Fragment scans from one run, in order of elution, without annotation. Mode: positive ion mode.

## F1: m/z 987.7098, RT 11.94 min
101.092/30  117.087/46  157.119/39  175.131/41  215.141/40
233.172/63  244.164/43  291.204/21  328.748/28  331.242/26
447.296/26  465.346/23  563.377/28  737.498/28  984.723/45
985.241/24  985.734/42  987.700/100

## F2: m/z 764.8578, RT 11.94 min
115.071/41  117.087/41  157.120/31  159.134/33  175.130/45
215.141/40  291.218/35  409.270/43  438.283/31  447.293/59
496.328/39  505.338/54  563.372/44  621.417/70  679.450/36
737.505/57  761.560/38  764.858/100

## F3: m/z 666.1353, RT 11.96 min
117.089/10  157.119/7  175.131/17  186.120/12  233.173/11
291.215/8  313.198/7  365.131/7  389.251/8  390.255/7
409.267/7  447.294/15  467.301/8  505.330/19  563.378/19
621.420/13  663.550/100  664.555/59

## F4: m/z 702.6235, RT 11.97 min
111.077/4  195.969/4  226.948/5  307.296/4  309.274/100
310.277/9  311.292/25  313.187/5  337.097/4  361.026/5
365.131/39  447.370/4  448.362/7  571.052/6  699.470/5
699.543/10  700.562/6  702.623/6

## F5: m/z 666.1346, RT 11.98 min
117.087/12  157.118/13  175.128/16  233.172/20  234.174/8
273.180/7  302.203/6  389.251/16  409.267/7  409.763/7
438.286/8  447.291/21  467.300/7  505.331/17  563.377/17
621.421/15  663.552/100  664.559/45

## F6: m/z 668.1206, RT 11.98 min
117.088/30  175.132/23  233.174/36  380.245/41  389.252/43
390.252/21  438.283/30  447.294/52  467.305/22  467.808/19
496.336/25  505.331/24  563.372/47  621.413/32  664.551/89
665.558/83  666.570/31  668.123/100

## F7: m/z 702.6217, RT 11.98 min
90.973/5  137.137/5  161.133/7  187.143/7  199.152/5
226.949/11  265.256/5  280.241/6  309.276/100  310.286/22
311.295/21  365.134/67  389.282/5  401.253/6  563.373/6
699.509/11  699.567/13  700.560/22

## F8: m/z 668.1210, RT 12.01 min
117.086/39  175.129/48  291.212/35  313.194/32  331.212/34
371.237/44  380.245/48  389.252/64  409.263/31  438.288/58
447.294/53  505.335/34  563.380/46  621.420/78  664.554/53
665.562/100  666.560/35  668.118/92

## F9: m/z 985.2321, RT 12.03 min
117.086/35  157.118/73  159.136/35  175.129/98  233.173/84
244.161/38  273.181/31  299.729/45  302.208/68  328.747/30
349.262/42  429.277/31  621.414/28  737.496/38  796.548/28
853.585/38  983.680/33  985.229/100

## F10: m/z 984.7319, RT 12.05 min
115.074/34  117.088/69  157.120/53  159.134/42  175.129/93
186.121/56  233.171/100  244.162/37  262.195/34  273.183/34
291.213/29  309.220/33  679.466/40  737.496/33  795.552/41
853.604/30  978.696/39  984.730/75

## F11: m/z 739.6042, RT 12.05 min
109.128/11  115.077/13  178.090/10  255.230/100  284.264/22
297.279/12  337.100/11  397.389/10  423.368/10  427.251/15
427.355/11  453.292/12  549.450/10  735.583/10  736.624/13
737.569/20  737.638/16  739.601/45

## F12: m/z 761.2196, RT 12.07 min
115.072/24  117.087/100  157.120/47  175.130/78  186.121/36
215.144/31  233.172/78  273.186/27  291.217/25  302.210/25
331.214/22  447.293/51  467.311/22  505.336/56  563.377/33
621.417/40  679.461/48  737.503/32

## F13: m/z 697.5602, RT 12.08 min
135.111/9  149.098/11  221.230/10  248.172/9  255.230/10
268.172/9  280.264/11  323.241/10  401.226/10  413.305/12
415.274/11  425.355/11  443.289/9  631.477/23  680.633/10
695.534/14  695.577/65  697.560/100

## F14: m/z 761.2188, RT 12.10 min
117.087/100  157.118/49  175.130/77  186.123/67  215.142/35
233.175/64  273.182/29  291.215/26  302.207/34  389.251/35
438.289/32  447.292/67  467.309/29  505.335/29  563.376/53
621.422/31  679.463/42  737.496/31

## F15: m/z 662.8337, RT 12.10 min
115.073/42  117.086/54  157.119/49  175.129/100  186.123/29
233.171/78  291.215/28  309.278/66  310.279/78  311.291/52
331.219/27  389.251/41  409.264/34  447.292/72  505.333/64
561.367/22  563.375/47  621.418/58

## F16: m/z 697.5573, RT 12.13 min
123.072/8  225.165/11  255.236/11  297.288/10  303.239/8
337.104/15  345.238/8  381.184/10  383.247/8  387.247/13
413.273/10  631.468/11  632.460/12  645.350/9  695.454/14
695.497/11  695.575/100  697.563/70

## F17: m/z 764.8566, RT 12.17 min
117.086/95  157.118/62  175.130/78  186.121/54  215.142/95
233.172/100  244.162/41  302.205/40  389.250/55  409.261/61
438.286/52  447.294/73  505.336/57  525.351/50  621.416/46
679.456/63  737.495/79  764.861/86

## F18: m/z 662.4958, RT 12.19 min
117.088/93  157.121/36  175.130/79  233.172/64  291.214/52
309.276/98  310.278/100  311.290/71  331.219/32  342.216/43
389.253/40  447.290/71  448.297/36  505.332/81  563.376/49
564.382/35  621.417/56  659.512/33

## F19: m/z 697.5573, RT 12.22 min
109.059/11  153.127/7  193.154/8  199.143/8  256.233/10
333.247/7  397.304/7  401.227/18  413.283/7  489.385/9
628.497/9  631.464/21  632.468/16  679.519/7  695.235/7
695.509/8  695.572/45  697.562/100

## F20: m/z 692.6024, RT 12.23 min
87.035/11  117.086/10  141.161/12  155.106/10  181.081/11
235.189/10  255.230/100  256.241/18  283.258/43  297.276/19
298.254/9  311.287/13  335.299/11  339.321/9  398.386/9
496.332/9  632.475/11  690.561/16

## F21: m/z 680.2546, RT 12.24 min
227.195/2  228.207/1  243.097/1  255.227/2  284.262/1
337.102/49  338.107/11  339.119/1  365.134/100  365.211/1
366.138/21  367.141/1  677.563/2

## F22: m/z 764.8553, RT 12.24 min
115.070/36  117.088/45  157.118/80  175.130/63  233.174/75
273.188/39  389.248/43  438.289/56  447.296/57  467.310/58
496.331/49  505.334/58  525.351/35  563.374/57  621.412/38
679.459/90  737.504/65  764.860/100

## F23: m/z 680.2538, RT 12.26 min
226.953/1  243.098/1  255.231/1  283.261/2  284.262/2
337.103/42  338.111/9  339.110/1  365.135/100  366.138/19
366.208/1  367.139/2

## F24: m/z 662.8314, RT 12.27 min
117.087/86  157.121/68  175.130/92  233.170/75  273.187/42
291.216/43  309.278/100  310.282/76  311.291/36  331.210/70
349.256/36  389.249/71  409.265/37  429.276/36  447.291/72
505.331/52  563.372/51  621.416/51

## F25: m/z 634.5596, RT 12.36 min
121.100/7  158.958/5  183.124/6  194.195/6  226.949/14
227.198/29  228.206/14  230.032/5  255.231/44  255.322/6
283.260/100  284.268/20  291.159/6  320.182/6  345.218/6
447.303/5  545.366/5  632.501/14

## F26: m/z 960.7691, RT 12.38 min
153.085/6  175.147/5  191.136/4  207.100/5  249.132/5
309.276/100  310.278/29  311.278/8  337.106/4  365.137/5
443.347/5  467.392/5  583.916/7  894.222/5  957.696/8
958.671/5  958.772/5  960.769/25

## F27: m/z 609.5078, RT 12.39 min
112.079/9  158.960/8  181.085/7  200.950/11  239.093/8
257.241/15  265.277/9  267.154/7  296.171/7  299.158/7
301.174/11  310.314/12  355.066/13  473.351/8  607.486/13
607.533/12  607.987/10  609.503/100

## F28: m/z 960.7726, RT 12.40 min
134.997/6  135.113/6  179.101/6  226.948/7  242.931/6
309.277/100  310.282/35  311.279/7  336.296/6  354.306/7
365.138/12  369.236/9  374.103/6  406.186/6  441.365/6
450.869/6  957.722/10  960.777/37

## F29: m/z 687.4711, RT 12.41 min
99.074/53  175.129/85  283.264/98  297.278/55  389.252/93
411.357/48  438.307/52  447.290/76  447.326/43  467.806/54
496.332/100  505.335/65  563.381/44  621.417/63  666.636/44
679.460/49  685.665/50  687.468/71

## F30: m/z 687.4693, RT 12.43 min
115.073/35  157.121/40  215.143/33  228.815/38  233.173/53
244.165/30  283.268/51  297.280/76  389.246/42  438.289/35
447.308/36  448.300/30  505.332/45  563.391/32  666.642/44
680.456/35  685.540/37  687.468/100

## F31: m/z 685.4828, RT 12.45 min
115.069/30  117.088/100  175.132/65  233.171/84  273.196/44
291.221/30  302.203/32  331.209/40  389.253/43  409.263/48
438.290/36  447.293/68  505.334/50  563.385/39  621.416/66
666.633/30  679.459/51  683.549/57

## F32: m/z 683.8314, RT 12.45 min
117.087/52  175.130/55  186.122/24  233.174/65  273.192/23
291.219/22  337.100/46  338.104/34  365.133/74  366.137/100
367.140/44  389.252/49  447.296/21  505.335/40  563.384/27
621.424/24  679.460/31  681.560/23

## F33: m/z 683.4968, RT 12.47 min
117.087/38  157.117/20  175.129/58  215.141/16  233.171/37
291.212/17  337.104/41  338.107/37  339.108/19  365.134/90
366.137/100  367.141/19  389.255/19  447.292/38  505.333/27
563.375/33  621.418/30  679.463/34

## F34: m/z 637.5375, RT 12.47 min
145.083/4  204.184/4  226.949/17  229.157/5  283.261/9
295.253/4  297.199/4  319.225/4  325.195/16  337.106/12
338.102/4  379.233/5  398.288/6  408.245/5  505.335/4
635.508/8  635.541/9  637.534/100

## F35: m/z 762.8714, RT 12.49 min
115.070/62  117.087/45  157.118/83  175.129/97  186.120/52
215.142/46  233.172/100  244.164/51  273.179/51  291.215/79
389.252/61  447.291/93  496.331/61  505.342/71  563.383/63
621.417/81  679.456/72  737.500/69

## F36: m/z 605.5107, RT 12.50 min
155.144/8  156.940/10  158.960/8  203.172/10  255.231/100
256.230/16  261.112/29  262.109/10  282.310/12  289.099/8
289.122/8  319.186/13  331.941/9  337.107/38  365.134/16
365.156/13  589.555/9  603.493/24

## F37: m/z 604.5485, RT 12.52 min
155.113/8  207.099/6  208.209/6  223.100/7  226.947/9
232.903/6  241.213/5  247.245/6  255.229/100  256.232/22
256.915/7  261.110/15  278.254/6  280.058/5  291.194/7
309.282/7  319.226/11  365.135/31

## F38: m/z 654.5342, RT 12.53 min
91.050/2  125.065/1  125.122/2  175.098/1  179.107/1
195.107/1  285.272/2  293.301/1  309.273/8  317.166/2
337.102/100  338.103/32  339.104/11  343.222/4  365.127/1
651.548/5  652.558/4  654.530/5

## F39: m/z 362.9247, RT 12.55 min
77.901/4  90.972/13  105.029/100  106.032/5  158.958/11
163.073/27  164.074/10  361.231/5

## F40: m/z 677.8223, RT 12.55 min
117.088/1  157.123/2  175.130/3  207.131/2  226.954/2
233.173/2  337.102/58  338.107/8  365.135/100  366.138/20
367.135/3  551.330/8  552.329/3  607.389/30  608.393/8
663.452/51  664.457/11  675.501/1

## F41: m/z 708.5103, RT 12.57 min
337.102/3  361.233/3  365.135/100  365.182/3  366.138/13
367.138/5  439.204/3  495.269/14  496.269/7  551.334/26
552.332/12  607.392/28  608.393/11  663.454/23  664.458/10
687.480/4  687.805/3  706.599/4

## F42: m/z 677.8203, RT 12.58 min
117.086/1  175.128/2  233.171/2  262.193/2  337.104/33
338.107/8  365.134/69  366.140/10  495.262/3  551.328/21
552.334/3  607.391/48  608.392/12  621.423/1  663.455/100
664.456/29  665.465/2  674.518/1

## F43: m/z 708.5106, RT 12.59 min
226.949/6  337.109/8  365.134/100  366.139/28  495.262/34
496.264/10  551.329/67  552.328/26  607.391/63  608.397/24
609.389/10  663.454/40  664.457/20  665.457/7  686.809/6
687.128/5  706.578/4  708.503/4

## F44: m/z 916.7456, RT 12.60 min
117.085/6  159.115/8  183.132/7  186.117/8  194.160/6
215.136/7  233.171/8  251.109/6  309.277/100  310.281/23
575.500/9  631.459/6  643.645/7  685.434/10  913.700/6
914.744/9  914.885/7  916.752/24

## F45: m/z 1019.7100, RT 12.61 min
115.071/17  117.087/22  157.118/17  175.129/35  233.181/23
273.196/14  355.279/12  356.285/20  389.250/21  621.422/14
663.458/55  679.459/17  737.519/22  1016.234/38  1016.738/100
1017.239/55  1017.748/40  1019.706/64

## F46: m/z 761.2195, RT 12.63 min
100.108/24  117.086/45  157.117/44  175.130/76  186.119/34
233.173/100  291.217/25  389.246/49  447.293/42  467.309/33
496.325/31  505.334/55  525.352/28  563.378/27  621.421/28
663.458/25  679.458/28  737.504/33

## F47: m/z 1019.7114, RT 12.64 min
117.086/35  157.117/15  175.127/36  206.134/15  233.169/23
264.187/15  302.208/14  355.277/24  447.283/21  621.408/22
663.449/29  737.495/16  795.538/16  1016.234/54  1016.733/100
1017.234/32  1017.738/46  1019.721/62

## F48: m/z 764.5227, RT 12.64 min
100.109/29  157.118/41  197.112/28  233.172/27  244.161/29
273.185/35  389.253/27  438.290/52  447.287/53  467.302/49
496.327/30  505.333/35  563.374/40  621.422/36  679.460/31
737.493/62  762.558/52  764.526/100

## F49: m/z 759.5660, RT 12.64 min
99.075/42  115.072/34  117.086/100  157.120/38  175.129/41
186.121/37  233.172/82  244.167/35  389.244/46  409.262/28
438.285/35  445.233/45  447.297/50  493.856/27  563.377/42
621.412/37  692.612/26  757.565/27

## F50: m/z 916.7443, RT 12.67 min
93.063/7  213.167/7  217.197/6  220.130/6  239.161/7
289.252/6  305.246/7  309.277/100  310.280/44  325.208/6
354.304/9  368.733/7  430.911/7  457.384/6  758.027/6
912.635/6  913.755/9  916.733/35

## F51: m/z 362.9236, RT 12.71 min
90.971/5  91.047/9  105.029/100  106.034/8  138.095/8
163.071/18  174.056/7  243.098/6

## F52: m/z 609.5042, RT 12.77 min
90.970/5  162.990/4  167.083/6  211.087/4  226.943/6
249.885/4  255.218/3  257.240/7  295.204/16  296.200/4
326.215/4  337.103/9  339.088/4  409.379/3  541.454/4
607.489/15  607.517/20  609.501/100

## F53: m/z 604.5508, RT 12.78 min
123.114/6  139.071/8  205.038/6  221.124/7  233.070/7
255.229/100  255.271/7  256.233/28  261.114/6  262.263/6
269.245/7  283.263/16  291.183/18  295.201/13  297.276/8
310.308/8  365.133/24  366.137/18

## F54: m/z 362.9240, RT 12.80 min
90.973/7  105.029/100  106.031/24  158.962/6  163.071/51
164.071/6  236.102/5  296.161/5  303.201/7

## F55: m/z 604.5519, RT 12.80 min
145.099/8  162.139/8  163.991/8  175.078/8  216.917/7
227.201/7  239.147/7  255.229/100  256.228/20  261.108/9
261.148/7  269.248/7  283.265/16  284.261/10  291.190/7
295.198/15  297.278/10  365.136/25

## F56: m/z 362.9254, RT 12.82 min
90.971/7  91.050/7  105.029/100  105.074/9  106.034/15
135.044/6  158.963/9  163.075/43  164.144/7  184.973/5
221.110/7  236.097/6  243.084/4

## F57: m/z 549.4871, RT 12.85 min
90.972/14  99.077/11  135.110/12  177.122/19  207.134/17
208.139/15  218.919/13  222.867/11  227.198/54  228.205/15
233.079/12  255.227/61  269.074/12  321.912/13  337.103/59
339.117/15  547.358/13  549.484/100

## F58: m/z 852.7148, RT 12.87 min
107.083/8  125.128/9  175.127/9  179.140/8  209.099/9
226.950/11  267.152/9  283.260/100  284.270/15  389.250/9
399.922/8  422.370/12  717.536/9  807.986/8  849.705/40
850.660/14  850.705/16  852.703/57

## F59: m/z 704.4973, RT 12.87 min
99.075/4  117.083/4  175.128/7  215.143/6  226.944/7
233.169/7  283.262/11  311.292/7  337.103/3  362.928/4
365.134/100  366.138/12  387.246/4  410.273/3  467.305/3
621.427/6  702.539/3  704.499/4

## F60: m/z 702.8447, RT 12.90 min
117.087/26  159.135/9  175.129/12  215.142/9  226.948/13
233.170/23  244.166/9  283.260/18  284.871/8  291.212/10
365.138/100  430.903/8  438.283/8  447.352/9  563.370/8
621.420/11  679.456/8  700.568/11

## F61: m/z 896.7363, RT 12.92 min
186.121/8  215.151/8  265.156/10  283.260/100  284.265/13
285.184/7  317.892/8  337.102/12  389.257/10  413.381/8
525.332/8  661.543/7  893.673/13  894.622/7  894.676/11
894.722/14  894.775/8  896.736/29

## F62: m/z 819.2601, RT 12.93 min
99.077/27  115.071/18  117.087/32  157.120/29  159.132/17
175.130/100  186.120/22  233.169/61  291.214/34  389.258/22
409.270/24  447.297/17  505.335/20  621.421/27  636.601/21
654.601/48  795.552/18  817.686/39

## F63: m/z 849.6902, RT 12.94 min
107.086/9  151.070/10  163.068/9  216.909/9  226.951/9
283.260/100  319.252/15  430.911/10  431.336/9  501.405/9
540.360/12  565.423/26  566.437/9  567.413/10  784.612/9
845.632/10  847.676/37  849.701/43

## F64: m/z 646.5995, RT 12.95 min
82.118/5  123.116/5  149.120/4  151.111/4  185.101/4
226.970/5  235.120/4  241.034/4  283.262/19  284.263/8
291.185/5  297.280/20  298.286/5  337.102/100  338.041/5
341.333/4  608.498/4  644.503/5

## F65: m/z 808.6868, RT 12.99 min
87.043/7  117.093/7  167.096/8  177.117/7  207.099/7
217.198/9  223.141/10  283.262/100  284.269/16  395.289/8
492.373/8  549.430/7  671.494/8  784.216/7  805.656/10
806.610/11  806.669/22  808.697/22

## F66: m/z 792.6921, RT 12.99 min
145.096/12  158.966/13  161.134/9  205.198/10  226.948/28
227.183/12  255.211/10  269.248/17  283.259/21  311.294/100
312.292/13  397.382/11  447.297/14  533.451/9  720.622/10
721.623/14  790.593/20  790.642/10

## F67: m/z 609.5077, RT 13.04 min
105.070/6  117.083/5  158.959/8  226.956/8  227.954/6
242.171/5  282.310/8  283.264/7  295.204/10  299.305/7
337.100/19  365.162/5  397.083/5  543.436/5  590.536/6
607.414/7  607.527/26  609.507/100

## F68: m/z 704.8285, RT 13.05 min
115.073/5  117.087/8  157.117/9  175.130/14  215.148/5
226.949/7  233.173/7  291.214/5  365.134/100  366.138/14
389.250/8  447.292/7  467.306/5  505.327/6  545.363/4
563.374/5  621.421/7  679.453/9

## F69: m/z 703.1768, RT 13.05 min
117.087/17  157.118/16  163.073/10  175.130/34  226.949/18
233.171/30  311.290/12  365.135/100  380.242/13  389.248/16
409.268/18  438.288/11  447.290/23  467.317/12  467.809/13
505.335/12  563.375/20  679.460/16

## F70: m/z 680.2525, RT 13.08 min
337.103/46  338.109/10  339.111/2  365.134/100  366.137/21
367.139/2

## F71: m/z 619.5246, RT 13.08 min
99.075/8  124.075/10  195.123/10  226.954/12  244.151/10
283.272/11  311.294/23  337.105/30  365.136/9  400.236/11
409.261/8  447.298/10  505.320/10  505.354/15  525.335/10
546.378/9  617.496/10  619.524/100

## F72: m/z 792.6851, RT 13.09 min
149.130/9  155.078/10  176.139/9  223.170/10  311.290/100
312.295/33  349.184/9  355.327/9  411.388/9  429.287/9
479.377/10  535.432/9  537.864/10  789.606/18  790.592/10
790.635/15  790.688/11  792.687/18

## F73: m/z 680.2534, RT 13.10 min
243.099/2  337.102/45  338.106/8  339.110/1  365.134/100
366.137/25  367.138/3

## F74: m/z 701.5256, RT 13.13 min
115.069/27  117.089/70  157.121/33  175.129/100  226.949/35
233.172/68  244.162/31  273.183/27  291.213/47  389.247/51
409.262/30  447.290/96  467.303/26  505.333/60  525.344/41
563.374/36  621.417/50  679.463/32

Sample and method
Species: Homo sapiens
Mass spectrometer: maXis
Study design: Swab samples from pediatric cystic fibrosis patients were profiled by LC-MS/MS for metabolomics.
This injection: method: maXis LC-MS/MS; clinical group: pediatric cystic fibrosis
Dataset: Pediatric CF samples
